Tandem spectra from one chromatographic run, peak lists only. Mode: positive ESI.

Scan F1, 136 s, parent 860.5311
#m/z	intensidade
184.0731	15
269.0058	4
342.9201	10
360.9282	7
427.0140	32
445.0227	90
618.1889	6
664.4290	4
672.4242	13
678.4370	11
683.2563	83
683.4373	4
824.5155	4
842.5264	5
860.5315	100

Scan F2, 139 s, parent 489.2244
#m/z	intensidade
146.8734	3
148.8896	6
195.0360	2
232.9826	10
237.0828	2
250.9940	13
256.2639	17
269.0048	23
283.0228	1
287.0156	4
294.9927	1
295.1942	1
311.0488	1
313.2073	2
387.1168	2
429.0098	1
429.0488	2
447.0309	2
447.1530	2
472.3262	1
487.6871	2
489.2246	100

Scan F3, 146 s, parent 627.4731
#m/z	intensidade
477.2314	5
506.2932	7
546.3570	7
562.3179	10
622.3398	100
622.4099	13
627.4722	49

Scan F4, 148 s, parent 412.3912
#m/z	intensidade
59.0636	66
184.0733	3
217.0178	45
218.0213	50
269.0041	3
311.0120	3
371.2285	7
376.3204	22
395.2640	3
412.3906	100

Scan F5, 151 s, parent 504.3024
#m/z	intensidade
341.3065	11
443.2530	15
454.3908	53
461.2650	70
504.3077	100

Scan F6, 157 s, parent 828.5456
#m/z	intensidade
184.0726	11
525.1810	8
581.2421	28
637.3066	50
654.3338	7
810.5320	4
828.5406	100

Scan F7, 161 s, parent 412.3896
#m/z	intensidade
59.0629	100
282.2797	4
336.3282	8
376.3193	61
412.3914	84

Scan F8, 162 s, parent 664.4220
#m/z	intensidade
184.0724	36
239.1504	3
376.3193	4
410.3011	3
412.3916	16
435.3663	10
452.3061	4
452.3952	7
606.4103	2
664.4203	100

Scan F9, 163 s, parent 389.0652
#m/z	intensidade
116.9673	10
195.0357	100
354.3393	6
371.0556	18
389.0660	5

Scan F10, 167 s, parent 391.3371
#m/z	intensidade
149.0226	100
167.0326	12
195.0354	65
196.0388	41
197.0409	50
214.9560	5
232.9656	6
279.1594	5
309.2101	12
324.8889	5
327.2211	19
373.0611	21
391.3423	31

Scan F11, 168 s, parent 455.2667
#m/z	intensidade
151.0963	5
184.0742	5
318.2873	5
319.2851	100
321.2109	58
339.2201	49
381.2759	5
395.2470	20
405.3607	36
422.2757	7
422.3349	4
422.3855	33
455.2689	50

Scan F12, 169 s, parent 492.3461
#m/z	intensidade
86.0974	1
163.0149	3
184.0709	2
251.0464	1
261.1168	2
307.1143	3
319.2836	6
321.2105	13
339.2198	18
353.2379	2
363.1700	6
390.9707	4
395.2463	6
405.3586	3
408.9841	4
419.2320	4
419.2482	1
422.3825	4
431.9872	2
433.2733	6
436.2331	1
446.3175	2
455.2087	1
455.2691	20
455.3824	6
475.3019	5
490.7918	1
492.3461	100

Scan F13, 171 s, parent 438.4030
#m/z	intensidade
59.0626	18
239.1505	25
311.2955	90
372.0547	5
380.2528	8
421.3502	6
430.3923	100
438.4047	31

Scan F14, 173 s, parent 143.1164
#m/z	intensidade
59.0635	100
60.0470	18
84.0826	32
101.1083	42
101.9574	5
102.0920	16
143.1174	46

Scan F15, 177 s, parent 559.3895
#m/z	intensidade
184.0733	10
466.3319	16
520.3740	9
538.3875	100

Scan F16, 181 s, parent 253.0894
#m/z	intensidade
59.0637	39
116.9688	34
195.0368	100
253.0894	11

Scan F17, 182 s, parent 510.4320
#m/z	intensidade
184.0735	6
195.0363	100
253.0898	8
493.4117	15
510.4370	24

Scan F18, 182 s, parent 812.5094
#m/z	intensidade
184.0734	16
195.0372	8
283.1749	5
492.3521	4
493.4108	35
510.3573	31
510.3911	8
510.4402	51
617.1865	30
618.0020	26
618.1834	100
653.4794	5
671.4901	5
776.4804	5
794.4964	14

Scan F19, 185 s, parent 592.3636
#m/z	intensidade
201.0751	14
201.1111	3
294.3167	6
307.2959	3
392.2928	41
412.3738	2
451.3474	5
451.3737	2
534.3519	4
592.3636	100

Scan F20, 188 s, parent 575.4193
#m/z	intensidade
59.0634	8
195.0357	2
310.2754	4
387.3043	24
499.3549	11
517.2543	1
517.3679	8
575.4204	100

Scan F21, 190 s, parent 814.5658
#m/z	intensidade
184.0731	18
367.2835	5
449.3848	1
466.2549	1
466.4078	1
674.4473	1
714.4666	1
778.5289	1
796.5487	14
814.5601	100

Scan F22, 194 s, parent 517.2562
#m/z	intensidade
146.8737	7
148.8891	9
175.0440	10
217.0180	71
232.9843	25
250.9924	20
269.0049	15
287.0135	4
324.3212	3
341.2401	3
347.2660	4
361.2845	7
384.9590	4
411.0474	22
427.0088	5
427.2003	4
427.2957	28
427.3452	18
427.3672	3
445.0182	6
445.0313	11
502.3511	4
517.2551	100

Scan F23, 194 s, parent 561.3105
#m/z	intensidade
217.0172	100
250.9951	8
269.0035	19
367.2783	8
411.0504	9
427.2907	10
427.3100	4
427.3449	7
517.2527	69
517.3358	5
517.3751	4
561.3082	11

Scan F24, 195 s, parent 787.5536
#m/z	intensidade
184.0725	20
217.0180	17
250.9925	9
269.0049	22
309.2067	4
325.0289	5
327.2231	13
401.2537	4
442.9849	8
443.2660	46
500.8962	4
503.2372	55
517.2541	29
517.3685	5
561.3113	9
561.3417	5
577.2755	84
619.0116	15
635.5008	5
637.0347	6
637.2994	50
637.3493	5
637.3900	4
637.4382	11
637.5108	5
727.5266	11
727.5505	8
787.5639	100

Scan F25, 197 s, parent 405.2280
#m/z	intensidade
146.8724	10
148.8870	5
184.0731	6
195.0356	21
211.0309	12
250.9920	14
269.0045	39
287.0122	5
299.2729	4
311.0157	33
317.2855	29
323.2256	65
329.0292	5
334.1784	4
334.3122	45
341.2370	100
359.2491	5
364.2560	9
405.2298	36

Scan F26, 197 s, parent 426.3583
#m/z	intensidade
59.0646	9
184.0751	11
195.0355	11
211.0326	6
311.0171	5
317.2835	8
322.2266	6
323.2277	32
334.3103	9
334.3347	6
340.1666	4
341.2361	100
359.2518	7
364.2526	13
383.2857	5
405.2289	32
405.2655	8
405.2979	4
405.3417	9
426.3601	77

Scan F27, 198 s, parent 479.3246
#m/z	intensidade
59.0633	56
195.0366	8
285.1606	8
314.9703	6
319.1813	6
323.2171	4
327.2174	4
334.3110	6
341.2388	24
367.2718	4
368.3187	7
391.3533	11
396.2146	6
397.0003	7
405.2206	8
409.3691	6
420.2002	5
426.2072	8
426.2570	5
426.2891	10
426.3579	100
426.4050	13
461.3772	8
461.3975	5
479.3234	86

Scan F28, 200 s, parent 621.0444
#m/z	intensidade
269.0022	6
336.2898	4
342.9189	12
360.9304	11
413.3221	24
427.0117	29
445.0224	65
525.3716	11
541.2375	9
543.3818	10
601.3086	6
601.4371	100
603.0319	43
621.0422	98

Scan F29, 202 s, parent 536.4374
#m/z	intensidade
59.0642	7
414.3801	5
442.3691	13
460.3821	34
478.3902	100
536.4423	83

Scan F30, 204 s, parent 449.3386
#m/z	intensidade
59.0633	100
184.0753	10
195.0356	19
197.0425	6
244.8201	6
255.0025	41
262.8346	6
272.9787	5
273.0207	5
290.9880	6
304.8799	6
346.9312	12
349.2423	11
366.1684	10
372.9825	8
388.9717	15
389.2277	5
390.9811	7
391.2242	6
405.0248	5
408.9799	6
431.0214	15

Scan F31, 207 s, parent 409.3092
#m/z	intensidade
59.0629	4
147.1157	4
149.1304	3
151.0747	36
163.1095	2
165.0885	5
173.1191	2
174.1032	3
175.0758	2
191.1063	16
195.0348	10
203.1068	3
203.1806	8
205.1259	2
217.0203	4
217.1217	4
245.2232	2
269.0088	2
325.9928	2
327.2317	3
349.2459	17
351.2000	3
367.2577	9
390.9692	2
391.3083	3
391.3616	8
392.3462	4
409.3112	100

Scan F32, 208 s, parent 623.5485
#m/z	intensidade
59.0627	5
151.0740	1
184.0716	1
195.0368	1
212.1640	6
230.1746	8
329.0052	2
336.3275	8
349.2408	2
371.0553	5
373.3430	2
391.3589	1
409.0214	1
409.1923	1
409.2661	3
409.3107	16
409.3668	1
409.3909	1
525.3658	2
525.3931	2
563.2213	1
563.2536	1
563.2983	2
563.3340	2
565.4969	3
605.4344	2
621.5826	2
623.5482	100

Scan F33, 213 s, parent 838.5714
#m/z	intensidade
149.0234	1
184.0728	14
391.2827	1
655.4924	1
679.4886	1
697.5063	1
738.4690	1
779.4897	1
820.5507	14
835.9072	1
838.5588	100

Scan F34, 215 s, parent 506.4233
#m/z	intensidade
151.0749	8
165.0913	35
184.0715	8
195.0374	33
239.1474	21
258.2849	5
268.3134	5
275.2745	11
310.3099	100
333.2960	5
343.2917	8
350.2896	7
366.2667	14
392.3051	30
411.2569	22
435.3710	11
446.2414	27
452.2432	4
452.2821	12
452.3180	19
452.3562	6
452.3714	9
452.4015	53
488.3454	6
488.4034	12
506.4250	74

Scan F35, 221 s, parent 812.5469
#m/z	intensidade
184.0728	5
616.1762	1
617.1804	3
618.0048	3
618.1815	12
629.4771	9
671.4886	1
753.4691	12
794.5296	4
809.9719	1
812.5430	100

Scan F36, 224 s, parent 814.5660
#m/z	intensidade
184.0730	15
796.5506	20
814.5610	100

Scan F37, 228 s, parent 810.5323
#m/z	intensidade
184.0729	17
616.1777	83
751.4553	4
788.5471	100
810.5299	97

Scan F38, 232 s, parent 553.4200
#m/z	intensidade
59.0633	18
217.0180	2
256.9644	2
274.9757	8
292.9868	3
341.0955	1
358.3086	29
553.4214	100

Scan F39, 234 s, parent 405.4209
#m/z	intensidade
57.0749	1
59.0626	1
132.9673	1
149.0223	2
174.1255	1
184.0722	10
195.0352	11
211.0304	5
211.1649	1
237.2327	5
277.0447	1
293.0560	1
314.2059	1
322.2176	3
323.2276	1
332.2206	1
344.9994	1
367.2842	2
371.0529	1
387.0564	1
387.3318	1
405.4205	100

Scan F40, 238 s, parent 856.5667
#m/z	intensidade
184.0728	12
778.5385	2
796.5516	8
814.5598	28
838.5580	5
856.5710	100

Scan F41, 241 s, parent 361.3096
#m/z	intensidade
57.0777	5
59.0657	8
163.0771	15
164.0793	5
167.0049	5
167.1125	21
172.9309	7
172.9394	11
174.1262	7
179.1102	7
195.0336	25
198.9601	5
217.0315	21
233.9642	8
240.9864	30
256.9992	25
259.0021	25
275.0089	42
275.0186	6
277.0114	15
277.9564	21
277.9681	6
277.9834	9
278.1669	27
293.0216	39
301.0122	3
344.1865	7
361.3096	100

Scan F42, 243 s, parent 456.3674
#m/z	intensidade
175.1511	5
315.3049	21
317.3207	8
324.3292	21
333.3174	39
335.3347	9
351.3287	63
361.3131	18
369.3871	30
377.3448	5
379.3201	12
395.3524	12
421.3338	7
439.3427	100
456.3703	20

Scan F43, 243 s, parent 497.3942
#m/z	intensidade
59.0634	46
315.3062	16
317.3224	6
324.3287	7
333.3153	32
335.3352	6
351.3275	45
361.3110	13
369.3846	7
379.3223	4
379.3369	5
395.3476	7
439.3430	100
456.3682	28
497.3966	59

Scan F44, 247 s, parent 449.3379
#m/z	intensidade
59.0631	87
149.0228	100
167.0327	13
195.0350	8
197.0426	5
255.0051	5
279.1611	21
312.2985	13
391.2855	49
408.9922	5
449.3392	44

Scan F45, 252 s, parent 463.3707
#m/z	intensidade
59.0633	22
139.0754	30
151.0832	11
195.0386	28
223.0680	10
225.0468	13
269.1520	33
297.0832	10
299.0608	14
301.2958	15
314.9860	10
333.0314	12
347.3344	25
361.2261	11
373.3232	15
380.2214	19
399.3594	15
402.9432	10
403.3582	31
417.3738	21
421.3685	18
427.3560	10
428.3403	11
445.3709	100
445.3936	62
446.1136	41
446.3730	34
446.4077	10

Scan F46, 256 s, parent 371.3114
#m/z	intensidade
116.9680	8
184.8559	5
195.0361	100
268.9502	10
310.9987	14
329.0081	27
338.3431	10
353.0455	7

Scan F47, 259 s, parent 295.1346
#m/z	intensidade
116.9675	14
195.0353	94
237.0826	100

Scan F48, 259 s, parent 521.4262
#m/z	intensidade
59.0633	31
195.0349	74
237.0824	100
279.0921	14
279.1153	5
299.0559	7
408.9859	5
472.9733	8
473.2829	13
473.3334	15
473.3637	5
473.3978	14
521.4271	68

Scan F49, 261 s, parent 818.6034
#m/z	intensidade
184.0725	38
580.4336	8
778.5155	5
796.5444	100
800.5804	35

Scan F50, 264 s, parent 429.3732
#m/z	intensidade
195.0352	26
235.0661	4
321.3095	5
350.3433	100
371.0544	49
429.3726	73

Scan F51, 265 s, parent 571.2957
#m/z	intensidade
59.0639	4
146.8738	10
148.8881	6
232.9853	12
250.9940	18
269.0038	36
287.0163	6
311.0059	5
342.9183	8
350.3464	12
360.9283	16
371.0518	7
377.2840	6
427.0146	31
429.3772	36
445.0244	100
485.0600	5
487.0382	19
487.3495	10
511.2073	8

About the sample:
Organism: Rattus norvegicus
Preparation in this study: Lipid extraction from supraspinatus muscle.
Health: rotator cuff tear
Setting: right shoulder
Time: 0 days after surgery
Material: supraspinatus muscle
Dataset: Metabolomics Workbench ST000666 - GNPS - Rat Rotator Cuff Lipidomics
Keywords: Metabolomics Workbench, ST000666, MS analysis
Accession: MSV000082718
